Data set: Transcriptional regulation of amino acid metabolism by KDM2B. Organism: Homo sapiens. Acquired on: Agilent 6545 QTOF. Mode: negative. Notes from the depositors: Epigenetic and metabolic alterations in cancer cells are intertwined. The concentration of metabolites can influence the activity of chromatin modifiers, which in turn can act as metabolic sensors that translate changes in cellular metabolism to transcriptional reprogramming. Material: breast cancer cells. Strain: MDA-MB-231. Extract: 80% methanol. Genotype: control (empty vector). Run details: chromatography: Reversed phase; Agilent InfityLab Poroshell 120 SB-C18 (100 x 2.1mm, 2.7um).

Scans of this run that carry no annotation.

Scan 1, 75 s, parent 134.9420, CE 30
No. | Mass | I
:-: | :-: | :-:
1 | 72.9916 | 11
2 | 75.0075 | 100
3 | 78.9574 | 7
4 | 87.0075 | 5
5 | 89.0225 | 6
6 | 96.9683 | 47
7 | 117.0185 | 12

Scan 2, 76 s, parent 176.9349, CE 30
No. | Mass | I
:-: | :-: | :-:
1 | 78.9573 | 100
2 | 158.9246 | 39
3 | 176.9344 | 53

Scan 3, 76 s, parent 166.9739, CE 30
No. | Mass | I
:-: | :-: | :-:
1 | 78.9574 | 100
2 | 92.9266 | 6

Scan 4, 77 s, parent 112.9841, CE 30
No. | Mass | I
:-: | :-: | :-:
1 | 68.9943 | 100
2 | 70.7649 | 7

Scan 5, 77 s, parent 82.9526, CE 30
No. | Mass | I
:-: | :-: | :-:
1 | 66.9575 | 5
2 | 82.9526 | 100

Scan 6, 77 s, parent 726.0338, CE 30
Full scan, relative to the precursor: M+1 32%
No. | Mass | I
:-: | :-: | :-:
1 | 78.9573 | 16
2 | 92.9268 | 24
3 | 198.9156 | 15
4 | 240.9283 | 12
5 | 282.0368 | 16
6 | 312.9468 | 12
7 | 384.9862 | 15
8 | 401.9937 | 70
9 | 424.9747 | 46
10 | 444.0049 | 31
11 | 495.0145 | 27
12 | 585.0500 | 39
13 | 606.0704 | 21
14 | 628.0621 | 100

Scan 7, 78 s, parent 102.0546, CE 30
No. | Mass | I
:-: | :-: | :-:
1 | 58.0719 | 20
2 | 59.0120 | 27
3 | 71.0952 | 21
4 | 102.0544 | 100

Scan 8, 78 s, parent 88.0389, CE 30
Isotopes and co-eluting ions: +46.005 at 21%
No. | Mass | I
:-: | :-: | :-:
1 | 60.9915 | 13
2 | 62.1620 | 9
3 | 71.3438 | 24
4 | 88.0387 | 100

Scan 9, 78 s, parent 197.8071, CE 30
No. | Mass | I
:-: | :-: | :-:
1 | 78.9574 | 17
2 | 160.8403 | 26
3 | 162.8380 | 73
4 | 197.8082 | 100

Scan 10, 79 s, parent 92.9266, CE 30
No. | Mass | I
:-: | :-: | :-:
1 | 62.5360 | 1
2 | 65.9819 | 1
3 | 72.3792 | 2
4 | 92.9267 | 100

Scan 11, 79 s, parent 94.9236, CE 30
No. | Mass | I
:-: | :-: | :-:
1 | 81.8248 | 2
2 | 87.1933 | 1
3 | 92.3448 | 1
4 | 94.9236 | 100

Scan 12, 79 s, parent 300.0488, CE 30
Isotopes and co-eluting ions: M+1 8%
No. | Mass | I
:-: | :-: | :-:
1 | 78.9574 | 100
2 | 92.9267 | 7
3 | 94.9235 | 5
4 | 96.9683 | 25
5 | 260.8917 | 4
6 | 300.0496 | 23

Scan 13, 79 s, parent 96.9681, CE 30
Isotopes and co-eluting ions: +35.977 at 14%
No. | Mass | I
:-: | :-: | :-:
1 | 78.9574 | 100
2 | 96.9683 | 19

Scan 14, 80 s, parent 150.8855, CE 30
No. | Mass | I
:-: | :-: | :-:
1 | 92.9267 | 100

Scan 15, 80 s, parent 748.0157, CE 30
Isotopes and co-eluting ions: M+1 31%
No. | Mass | I
:-: | :-: | :-:
1 | 78.9568 | 17
2 | 92.9267 | 21
3 | 94.9237 | 15
4 | 198.9180 | 19
5 | 238.9115 | 30
6 | 262.9093 | 50
7 | 312.9512 | 15
8 | 322.9305 | 31
9 | 402.0005 | 91
10 | 424.9732 | 52
11 | 444.0047 | 32
12 | 495.0239 | 30
13 | 585.0486 | 41
14 | 628.0611 | 100

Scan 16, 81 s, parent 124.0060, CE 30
No. | Mass | I
:-: | :-: | :-:
1 | 59.3566 | 6
2 | 60.9522 | 7
3 | 72.5184 | 6
4 | 79.9557 | 37
5 | 124.0056 | 100

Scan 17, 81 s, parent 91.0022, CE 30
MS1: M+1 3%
No. | Mass | I
:-: | :-: | :-:
1 | 70.6707 | 96
2 | 72.9916 | 100
3 | 76.0043 | 38

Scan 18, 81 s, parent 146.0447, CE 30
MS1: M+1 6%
No. | Mass | I
:-: | :-: | :-:
1 | 65.3170 | 7
2 | 72.3132 | 12
3 | 77.1722 | 6
4 | 83.1644 | 7
5 | 89.2260 | 7
6 | 94.6732 | 7
7 | 102.0544 | 100
8 | 128.0345 | 64
9 | 146.0443 | 40

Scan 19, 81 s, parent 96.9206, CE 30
No. | Mass | I
:-: | :-: | :-:
1 | 78.9574 | 100

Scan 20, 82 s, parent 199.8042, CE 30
No. | Mass | I
:-: | :-: | :-:
1 | 78.9574 | 21
2 | 156.0657 | 6
3 | 162.8380 | 53
4 | 163.8382 | 3
5 | 164.8350 | 48
6 | 199.8049 | 100

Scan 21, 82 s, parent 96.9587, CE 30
No. | Mass | I
:-: | :-: | :-:
1 | 78.9574 | 100

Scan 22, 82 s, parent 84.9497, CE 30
No. | Mass | I
:-: | :-: | :-:
1 | 68.9546 | 5
2 | 84.9501 | 100

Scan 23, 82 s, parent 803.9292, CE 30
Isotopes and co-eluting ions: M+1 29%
No. | Mass | I
:-: | :-: | :-:
1 | 92.9266 | 100
2 | 94.9236 | 53
3 | 238.9117 | 24
4 | 262.9098 | 41
5 | 278.8604 | 29
6 | 282.0410 | 16
7 | 320.8712 | 34
8 | 322.9309 | 43
9 | 402.0016 | 16
10 | 413.8950 | 20
11 | 459.9515 | 22
12 | 607.0330 | 22
13 | 650.0443 | 56
14 | 707.9995 | 22

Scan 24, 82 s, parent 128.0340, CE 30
No. | Mass | I
:-: | :-: | :-:
1 | 90.8761 | 21
2 | 104.8507 | 20
3 | 124.0933 | 20
4 | 128.0344 | 100

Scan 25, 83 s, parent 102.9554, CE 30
No. | Mass | I
:-: | :-: | :-:
1 | 70.6842 | 100
2 | 74.9606 | 65
3 | 102.9551 | 36

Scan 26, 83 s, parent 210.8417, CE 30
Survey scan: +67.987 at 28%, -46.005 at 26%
No. | Mass | I
:-: | :-: | :-:
1 | 92.9267 | 94
2 | 94.9236 | 100

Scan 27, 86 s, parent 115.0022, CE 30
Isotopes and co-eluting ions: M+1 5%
No. | Mass | I
:-: | :-: | :-:
1 | 59.2570 | 4
2 | 69.6099 | 32
3 | 71.0123 | 100
4 | 115.0026 | 17

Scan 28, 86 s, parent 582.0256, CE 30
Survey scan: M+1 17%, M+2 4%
No. | Mass | I
:-: | :-: | :-:
1 | 78.9573 | 27
2 | 133.0134 | 8
3 | 134.0466 | 20
4 | 158.9247 | 17
5 | 198.9186 | 6
6 | 294.9387 | 7
7 | 312.9526 | 64
8 | 328.0439 | 19
9 | 346.0539 | 42
10 | 408.0087 | 9
11 | 426.0238 | 37
12 | 429.9956 | 44
13 | 448.0071 | 100
14 | 449.0085 | 11

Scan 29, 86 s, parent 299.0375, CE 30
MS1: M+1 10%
No. | Mass | I
:-: | :-: | :-:
1 | 78.9574 | 5
2 | 94.9236 | 5
3 | 96.9683 | 5
4 | 124.0067 | 100
5 | 133.0134 | 6
6 | 195.0427 | 24
7 | 221.0606 | 99
8 | 299.0400 | 16

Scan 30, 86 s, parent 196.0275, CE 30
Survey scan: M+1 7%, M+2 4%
No. | Mass | I
:-: | :-: | :-:
1 | 78.9574 | 2
2 | 79.9549 | 1
3 | 80.9640 | 1
4 | 96.9683 | 3
5 | 106.9792 | 2
6 | 124.0055 | 12
7 | 152.0009 | 12
8 | 160.8403 | 4
9 | 196.0285 | 100

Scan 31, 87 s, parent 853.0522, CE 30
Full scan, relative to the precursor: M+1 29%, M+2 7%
No. | Mass | I
:-: | :-: | :-:
1 | 78.9572 | 11
2 | 134.0465 | 26
3 | 158.9245 | 32
4 | 328.0431 | 29
5 | 408.0080 | 17
6 | 426.0229 | 100
7 | 427.0254 | 5
8 | 429.9952 | 6

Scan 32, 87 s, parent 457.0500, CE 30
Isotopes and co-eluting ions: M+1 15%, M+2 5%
No. | Mass | I
:-: | :-: | :-:
1 | 78.9574 | 49
2 | 96.9683 | 25
3 | 158.9249 | 5
4 | 176.9344 | 4
5 | 210.9994 | 14
6 | 280.0215 | 7
7 | 322.0459 | 5
8 | 323.0300 | 100
9 | 324.0299 | 5

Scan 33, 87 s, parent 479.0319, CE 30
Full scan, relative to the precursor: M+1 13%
No. | Mass | I
:-: | :-: | :-:
1 | 78.9574 | 38
2 | 96.9683 | 28
3 | 115.0028 | 10
4 | 133.0134 | 66
5 | 211.0020 | 14
6 | 280.0221 | 11
7 | 302.0056 | 27
8 | 323.0298 | 100
9 | 324.0284 | 5
10 | 345.0112 | 10

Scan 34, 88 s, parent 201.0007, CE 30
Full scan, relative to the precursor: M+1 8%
No. | Mass | I
:-: | :-: | :-:
1 | 115.0024 | 21
2 | 133.0132 | 100

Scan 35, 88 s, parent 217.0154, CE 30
No. | Mass | I
:-: | :-: | :-:
1 | 71.0124 | 16
2 | 78.9575 | 23
3 | 96.9683 | 66
4 | 100.0078 | 11
5 | 101.0036 | 81
6 | 115.0025 | 8
7 | 119.0141 | 24
8 | 133.0132 | 12
9 | 168.0425 | 7
10 | 198.9166 | 8
11 | 217.0147 | 100

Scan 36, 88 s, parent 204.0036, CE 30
No. | Mass | I
:-: | :-: | :-:
1 | 116.0342 | 20
2 | 146.0442 | 100
3 | 147.0490 | 5

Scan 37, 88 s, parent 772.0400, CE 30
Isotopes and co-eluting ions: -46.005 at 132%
No. | Mass | I
:-: | :-: | :-:
1 | 78.9574 | 59
2 | 94.9236 | 28
3 | 111.0185 | 32
4 | 133.0119 | 36
5 | 134.0467 | 53
6 | 158.9247 | 62
7 | 305.0198 | 33
8 | 312.9525 | 36
9 | 323.0300 | 46
10 | 328.0438 | 39
11 | 402.9988 | 100
12 | 426.0237 | 62
13 | 429.9959 | 39
14 | 448.0073 | 49

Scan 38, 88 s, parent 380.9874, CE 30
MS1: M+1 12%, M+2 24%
No. | Mass | I
:-: | :-: | :-:
1 | 78.9574 | 42
2 | 96.9683 | 35
3 | 111.0182 | 5
4 | 138.9793 | 5
5 | 190.9715 | 5
6 | 210.9994 | 17
7 | 280.0215 | 8
8 | 302.0056 | 46
9 | 323.0300 | 100
10 | 324.0292 | 5
11 | 345.0125 | 13

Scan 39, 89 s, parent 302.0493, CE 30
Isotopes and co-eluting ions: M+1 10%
No. | Mass | I
:-: | :-: | :-:
1 | 78.9573 | 10
2 | 92.9267 | 5
3 | 96.9684 | 8
4 | 110.0234 | 5
5 | 115.0027 | 15
6 | 133.0134 | 100
7 | 146.0443 | 4

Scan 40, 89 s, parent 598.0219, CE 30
No. | Mass | I
:-: | :-: | :-:
1 | 78.9580 | 30
2 | 92.9267 | 27
3 | 94.9236 | 21
4 | 96.9683 | 16
5 | 133.0134 | 21
6 | 180.9068 | 17
7 | 312.9525 | 36
8 | 323.0300 | 21
9 | 344.0417 | 21
10 | 362.0548 | 12
11 | 442.0237 | 18
12 | 445.9897 | 43
13 | 463.9987 | 100
14 | 551.9365 | 16

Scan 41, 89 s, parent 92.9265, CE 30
No. | Mass | I
:-: | :-: | :-:
1 | 59.9840 | 1
2 | 65.0504 | 1
3 | 89.9854 | 1
4 | 92.9267 | 100

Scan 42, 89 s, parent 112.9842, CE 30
No. | Mass | I
:-: | :-: | :-:
1 | 68.9943 | 100
2 | 112.9837 | 5

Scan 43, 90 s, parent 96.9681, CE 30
No. | Mass | I
:-: | :-: | :-:
1 | 78.9574 | 100

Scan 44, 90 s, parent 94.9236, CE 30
No. | Mass | I
:-: | :-: | :-:
1 | 57.9666 | 1
2 | 63.6401 | 1
3 | 75.1611 | 1
4 | 94.9236 | 100

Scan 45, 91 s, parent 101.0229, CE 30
No. | Mass | I
:-: | :-: | :-:
1 | 57.0333 | 74
2 | 59.0125 | 100
3 | 72.0758 | 62
4 | 73.0277 | 81
5 | 81.9739 | 39

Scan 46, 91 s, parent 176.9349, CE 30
No. | Mass | I
:-: | :-: | :-:
1 | 78.9574 | 100
2 | 101.0036 | 12
3 | 146.0258 | 4
4 | 158.9246 | 41
5 | 176.9346 | 52

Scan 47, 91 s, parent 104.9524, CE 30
No. | Mass | I
:-: | :-: | :-:
1 | 59.0125 | 25
2 | 72.9917 | 100
3 | 74.0227 | 6
4 | 75.0074 | 23
5 | 76.0421 | 6

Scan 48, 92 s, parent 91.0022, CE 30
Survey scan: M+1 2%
No. | Mass | I
:-: | :-: | :-:
1 | 55.7939 | 45
2 | 71.8119 | 100
3 | 84.6952 | 52

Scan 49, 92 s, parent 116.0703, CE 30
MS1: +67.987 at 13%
No. | Mass | I
:-: | :-: | :-:
1 | 68.0304 | 10
2 | 73.0276 | 51
3 | 74.0233 | 12
4 | 98.0229 | 11
5 | 116.0699 | 100

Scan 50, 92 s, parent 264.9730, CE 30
No. | Mass | I
:-: | :-: | :-:
1 | 94.9236 | 4
2 | 96.9584 | 11
3 | 101.0228 | 69
4 | 145.0134 | 100
5 | 146.0441 | 17
6 | 166.9958 | 10

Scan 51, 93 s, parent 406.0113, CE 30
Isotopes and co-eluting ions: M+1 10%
No. | Mass | I
:-: | :-: | :-:
1 | 78.9574 | 59
2 | 96.9682 | 16
3 | 134.0464 | 7
4 | 211.0027 | 8
5 | 346.0541 | 100
6 | 347.0577 | 24
7 | 348.0593 | 7

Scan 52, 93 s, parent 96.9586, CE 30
No. | Mass | I
:-: | :-: | :-:
1 | 78.9574 | 100
2 | 96.9583 | 39

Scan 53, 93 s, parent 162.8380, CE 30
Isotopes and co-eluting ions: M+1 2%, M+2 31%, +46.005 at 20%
No. | Mass | I
:-: | :-: | :-:
1 | 69.9765 | 4
2 | 87.0067 | 1
3 | 94.9235 | 9
4 | 101.0228 | 2
5 | 105.0179 | 5
6 | 117.9704 | 1
7 | 118.9918 | 3
8 | 136.1044 | 1
9 | 162.8380 | 100

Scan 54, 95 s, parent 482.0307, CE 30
No. | Mass | I
:-: | :-: | :-:
1 | 78.9574 | 48
2 | 96.9682 | 13
3 | 134.0466 | 35
4 | 158.9247 | 100
5 | 176.9346 | 12
6 | 210.9991 | 21
7 | 228.9483 | 8
8 | 272.9584 | 11
9 | 346.0543 | 72
10 | 368.0410 | 46
11 | 383.9964 | 13
12 | 384.9840 | 10
13 | 402.0081 | 13
14 | 402.9973 | 8

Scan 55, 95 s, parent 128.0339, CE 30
No. | Mass | I
:-: | :-: | :-:
1 | 62.7764 | 24
2 | 70.2835 | 96
3 | 73.4904 | 21
4 | 75.0087 | 26
5 | 76.4862 | 23
6 | 78.4303 | 23
7 | 85.7646 | 22
8 | 98.4468 | 26
9 | 128.0344 | 100

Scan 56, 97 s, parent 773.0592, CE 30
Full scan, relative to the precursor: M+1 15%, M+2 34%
No. | Mass | I
:-: | :-: | :-:
1 | 69.8935 | 41
2 | 78.9576 | 31
3 | 96.9683 | 9
4 | 134.0465 | 30
5 | 158.9247 | 25
6 | 306.0786 | 11
7 | 328.0604 | 82
8 | 329.0606 | 8
9 | 331.7149 | 9
10 | 346.0538 | 100
11 | 384.0347 | 11
12 | 426.0237 | 25
13 | 469.9833 | 11
14 | 673.1733 | 7

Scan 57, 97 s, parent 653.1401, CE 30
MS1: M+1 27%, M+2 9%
No. | Mass | I
:-: | :-: | :-:
1 | 78.9574 | 50
2 | 96.9683 | 16
3 | 210.9994 | 6
4 | 306.0785 | 6
5 | 346.0542 | 100
6 | 347.0579 | 7

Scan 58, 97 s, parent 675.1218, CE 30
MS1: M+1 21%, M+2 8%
No. | Mass | I
:-: | :-: | :-:
1 | 78.9575 | 8
2 | 253.0279 | 5
3 | 294.0711 | 10
4 | 306.0783 | 6
5 | 328.0606 | 100
6 | 329.0613 | 7
7 | 346.0541 | 17

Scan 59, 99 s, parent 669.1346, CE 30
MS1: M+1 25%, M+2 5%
No. | Mass | I
:-: | :-: | :-:
1 | 78.9574 | 77
2 | 211.0019 | 19
3 | 232.9547 | 5
4 | 285.0167 | 5
5 | 294.0713 | 5
6 | 362.0479 | 100
7 | 363.0569 | 8

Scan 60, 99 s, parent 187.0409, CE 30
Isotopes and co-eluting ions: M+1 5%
No. | Mass | I
:-: | :-: | :-:
1 | 71.0123 | 1
2 | 96.9683 | 2
3 | 114.0229 | 3
4 | 115.0191 | 15
5 | 116.0698 | 1
6 | 125.0703 | 1
7 | 127.0494 | 1
8 | 145.0601 | 1
9 | 187.0406 | 100

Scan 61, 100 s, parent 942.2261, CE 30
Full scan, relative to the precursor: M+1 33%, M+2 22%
No. | Mass | I
:-: | :-: | :-:
1 | 294.0719 | 5
2 | 306.0782 | 7
3 | 328.0606 | 100
4 | 329.0609 | 8

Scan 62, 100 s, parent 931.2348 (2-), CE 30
No. | Mass | I
:-: | :-: | :-:
1 | 128.0330 | 5
2 | 143.0452 | 7
3 | 160.0058 | 4
4 | 254.0778 | 6
5 | 272.0878 | 12
6 | 288.0663 | 4
7 | 306.0788 | 56
8 | 307.0821 | 6
9 | 328.0610 | 100
10 | 329.0613 | 9

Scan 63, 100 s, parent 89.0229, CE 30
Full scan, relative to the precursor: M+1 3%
No. | Mass | I
:-: | :-: | :-:
1 | 54.0066 | 1
2 | 71.0123 | 3
3 | 87.0075 | 2
4 | 89.0233 | 100

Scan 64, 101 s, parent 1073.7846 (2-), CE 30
No. | Mass | I
:-: | :-: | :-:
1 | 160.0060 | 4
2 | 254.0773 | 8
3 | 272.0874 | 13
4 | 288.0662 | 5
5 | 306.0784 | 100
6 | 307.0816 | 8

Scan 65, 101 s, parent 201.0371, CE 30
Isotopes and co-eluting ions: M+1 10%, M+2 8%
No. | Mass | I
:-: | :-: | :-:
1 | 89.0233 | 100

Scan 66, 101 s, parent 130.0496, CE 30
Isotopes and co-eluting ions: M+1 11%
No. | Mass | I
:-: | :-: | :-:
1 | 58.0282 | 94
2 | 72.0776 | 35
3 | 79.0900 | 30
4 | 88.0388 | 100

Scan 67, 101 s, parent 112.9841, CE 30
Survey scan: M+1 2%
No. | Mass | I
:-: | :-: | :-:
1 | 68.9943 | 100
2 | 112.9836 | 7

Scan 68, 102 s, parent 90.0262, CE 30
No. | Mass | I
:-: | :-: | :-:
1 | 71.0123 | 32
2 | 87.0075 | 22
3 | 90.0267 | 100

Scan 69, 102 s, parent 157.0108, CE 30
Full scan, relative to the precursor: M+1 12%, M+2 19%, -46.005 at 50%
No. | Mass | I
:-: | :-: | :-:
1 | 89.0233 | 100

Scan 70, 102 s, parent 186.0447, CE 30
No. | Mass | I
:-: | :-: | :-:
1 | 71.0122 | 4
2 | 96.9685 | 9
3 | 114.0228 | 14
4 | 115.0190 | 39
5 | 186.0450 | 100

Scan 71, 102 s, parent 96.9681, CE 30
No. | Mass | I
:-: | :-: | :-:
1 | 78.9574 | 100

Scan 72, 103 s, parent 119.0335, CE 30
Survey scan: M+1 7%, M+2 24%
No. | Mass | I
:-: | :-: | :-:
1 | 73.0283 | 59
2 | 87.0075 | 19
3 | 114.9956 | 16
4 | 119.0337 | 100

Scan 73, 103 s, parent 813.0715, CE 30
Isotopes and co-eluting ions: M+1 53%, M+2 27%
No. | Mass | I
:-: | :-: | :-:
1 | 78.9574 | 5
2 | 158.9247 | 100
3 | 176.9344 | 31
4 | 238.8907 | 7
5 | 272.9579 | 9
6 | 306.0786 | 11
7 | 310.0480 | 5
8 | 408.0149 | 74
9 | 409.0186 | 6
10 | 426.0237 | 12
11 | 487.9761 | 5
12 | 505.9846 | 51
13 | 528.2172 | 5
14 | 642.5667 | 4

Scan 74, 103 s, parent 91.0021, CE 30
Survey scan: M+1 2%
No. | Mass | I
:-: | :-: | :-:
1 | 56.9068 | 49
2 | 59.0086 | 38
3 | 72.0161 | 100

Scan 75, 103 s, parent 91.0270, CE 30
No. | Mass | I
:-: | :-: | :-:
1 | 68.8938 | 2
2 | 70.0716 | 10
3 | 71.0123 | 2
4 | 72.0155 | 6
5 | 88.0106 | 5
6 | 89.0113 | 3
7 | 91.0267 | 100

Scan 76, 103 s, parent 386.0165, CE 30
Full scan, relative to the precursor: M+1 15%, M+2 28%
No. | Mass | I
:-: | :-: | :-:
1 | 181.9894 | 5
2 | 238.0802 | 5
3 | 250.0802 | 5
4 | 253.0243 | 6
5 | 294.0709 | 14
6 | 304.0515 | 9
7 | 328.0601 | 100
8 | 329.0587 | 7
9 | 350.0373 | 10

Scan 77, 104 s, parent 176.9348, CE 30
No. | Mass | I
:-: | :-: | :-:
1 | 78.9574 | 100
2 | 101.0036 | 9
3 | 158.9247 | 39
4 | 176.9346 | 51

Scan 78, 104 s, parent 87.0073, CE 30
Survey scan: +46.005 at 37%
No. | Mass | I
:-: | :-: | :-:
1 | 61.2471 | 7
2 | 71.1236 | 19
3 | 76.6412 | 7
4 | 83.7531 | 7
5 | 85.4686 | 7
6 | 87.0074 | 100

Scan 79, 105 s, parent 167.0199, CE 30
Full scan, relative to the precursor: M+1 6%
No. | Mass | I
:-: | :-: | :-:
1 | 78.9574 | 2
2 | 96.0190 | 2
3 | 124.0134 | 28
4 | 167.0203 | 100

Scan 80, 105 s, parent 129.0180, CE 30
No. | Mass | I
:-: | :-: | :-:
1 | 62.9471 | 13
2 | 72.0741 | 14
3 | 85.0280 | 100
4 | 101.0228 | 18
5 | 129.0184 | 53

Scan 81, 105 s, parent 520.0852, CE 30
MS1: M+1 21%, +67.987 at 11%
No. | Mass | I
:-: | :-: | :-:
1 | 85.0281 | 4
2 | 87.0073 | 9
3 | 111.0074 | 68
4 | 129.0184 | 4
5 | 173.0074 | 7
6 | 191.0189 | 100
7 | 253.0281 | 4
8 | 294.0717 | 6
9 | 328.0604 | 66

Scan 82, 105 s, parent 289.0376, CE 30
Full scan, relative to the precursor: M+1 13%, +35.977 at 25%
No. | Mass | I
:-: | :-: | :-:
1 | 74.0234 | 6
2 | 78.9575 | 7
3 | 87.0075 | 5
4 | 96.9683 | 9
5 | 111.0074 | 100
6 | 112.0104 | 4
7 | 160.0057 | 15
8 | 173.0068 | 8
9 | 179.0442 | 6
10 | 191.0191 | 7
11 | 210.0871 | 6
12 | 289.0377 | 19

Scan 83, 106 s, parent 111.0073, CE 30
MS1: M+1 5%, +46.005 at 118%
No. | Mass | I
:-: | :-: | :-:
1 | 52.0469 | 6
2 | 56.9773 | 6
3 | 66.0007 | 7
4 | 67.0173 | 66
5 | 107.9578 | 8
6 | 111.0075 | 100

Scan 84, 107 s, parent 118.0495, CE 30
No. | Mass | I
:-: | :-: | :-:
1 | 57.7508 | 56
2 | 71.1715 | 100
3 | 72.0074 | 63
4 | 73.0283 | 67

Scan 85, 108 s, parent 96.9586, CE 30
No. | Mass | I
:-: | :-: | :-:
1 | 78.9574 | 100
2 | 96.9583 | 40

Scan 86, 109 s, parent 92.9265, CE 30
No. | Mass | I
:-: | :-: | :-:
1 | 53.8418 | 4
2 | 57.2648 | 4
3 | 61.1363 | 4
4 | 64.0509 | 4
5 | 67.6636 | 4
6 | 71.1242 | 9
7 | 92.9267 | 100

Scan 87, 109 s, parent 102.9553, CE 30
No. | Mass | I
:-: | :-: | :-:
1 | 70.0221 | 100
2 | 74.0233 | 25
3 | 74.9606 | 21

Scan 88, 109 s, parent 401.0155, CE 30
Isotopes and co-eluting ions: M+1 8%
No. | Mass | I
:-: | :-: | :-:
1 | 78.9573 | 100
2 | 96.9683 | 20
3 | 125.0348 | 8
4 | 158.9246 | 98
5 | 176.9947 | 14
6 | 256.9634 | 28
7 | 274.9747 | 36
8 | 303.0387 | 5
9 | 328.0607 | 5
10 | 383.0082 | 29
11 | 401.0164 | 34

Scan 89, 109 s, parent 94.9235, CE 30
No. | Mass | I
:-: | :-: | :-:
1 | 51.0420 | 6
2 | 71.7957 | 10
3 | 94.9235 | 100

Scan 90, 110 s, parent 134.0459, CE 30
No. | Mass | I
:-: | :-: | :-:
1 | 70.8779 | 12
2 | 75.0074 | 10
3 | 96.9883 | 5
4 | 107.0350 | 13
5 | 134.0468 | 100

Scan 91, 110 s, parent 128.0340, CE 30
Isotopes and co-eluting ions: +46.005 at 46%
No. | Mass | I
:-: | :-: | :-:
1 | 50.9988 | 22
2 | 54.7283 | 24
3 | 70.5053 | 53
4 | 91.4499 | 20
5 | 97.7153 | 32
6 | 128.0344 | 100
